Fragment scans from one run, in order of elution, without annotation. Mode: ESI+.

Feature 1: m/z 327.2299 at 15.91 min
115.965 18
116.969 17
117.958 11
192.871 11
202.866 11
210.884 14
215.889 15
217.881 11
220.871 11
228.892 13
233.899 34
238.878 14
243.885 27
245.882 10
251.906 15
258.883 10
261.896 16
327.230 100

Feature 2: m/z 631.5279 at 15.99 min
158.963 2
224.043 2
321.239 68
321.763 3
322.244 21
323.247 2
629.505 2
631.527 100

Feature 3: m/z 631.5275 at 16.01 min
158.961 3
168.157 3
251.129 3
261.284 3
290.965 3
321.240 93
321.726 4
322.243 20
323.245 3
329.244 3
331.102 5
333.234 3
335.240 3
576.757 3
585.492 3
629.513 4
631.528 100

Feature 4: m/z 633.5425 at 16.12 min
63.035 4
133.046 4
136.972 4
158.965 17
163.150 4
214.854 4
216.111 5
226.952 4
321.235 8
322.239 5
323.254 56
324.258 15
374.247 4
444.771 4
454.273 4
631.431 6
631.525 13
633.543 100

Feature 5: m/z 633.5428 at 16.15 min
158.963 9
159.969 2
185.890 2
215.880 2
226.951 3
228.940 2
238.994 2
272.011 2
294.935 2
323.255 33
324.258 9
333.277 3
357.165 2
429.301 3
556.745 2
631.421 2
631.526 5
633.542 100

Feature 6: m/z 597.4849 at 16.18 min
55.076 4
120.987 7
121.008 4
158.964 20
226.950 14
256.964 4
270.930 3
294.936 7
301.213 11
302.221 7
319.262 8
325.299 3
331.187 4
382.342 3
448.173 3
536.515 12
595.375 4
597.484 100

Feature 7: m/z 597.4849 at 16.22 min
90.973 4
120.985 5
158.964 18
200.952 5
226.953 10
256.963 7
266.265 5
268.960 6
301.209 9
302.219 5
317.247 7
319.261 5
346.785 7
493.328 5
536.523 6
537.523 5
595.382 6
597.485 100

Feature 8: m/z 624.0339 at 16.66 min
331.954 3
393.971 4
455.988 3
475.993 4
477.989 6
540.005 12
558.015 5
622.029 100
624.032 4

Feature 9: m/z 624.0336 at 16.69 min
393.971 3
475.991 6
477.989 7
540.004 14
558.015 5
622.029 100

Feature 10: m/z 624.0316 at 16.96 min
393.970 4
477.990 5
540.004 14
558.016 4
622.029 100

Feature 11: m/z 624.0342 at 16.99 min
393.970 3
475.991 3
477.987 6
540.006 12
558.015 4
622.029 100
624.035 3

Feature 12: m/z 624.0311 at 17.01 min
393.968 4
475.991 3
477.986 6
540.002 13
558.013 5
622.026 100

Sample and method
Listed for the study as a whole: Homo sapiens, Rattus norvegicus
Acquired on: maXis
Preparation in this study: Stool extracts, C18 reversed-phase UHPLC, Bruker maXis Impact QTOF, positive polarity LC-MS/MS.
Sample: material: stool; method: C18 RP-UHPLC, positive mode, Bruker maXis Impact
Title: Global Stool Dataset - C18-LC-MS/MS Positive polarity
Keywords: Stool
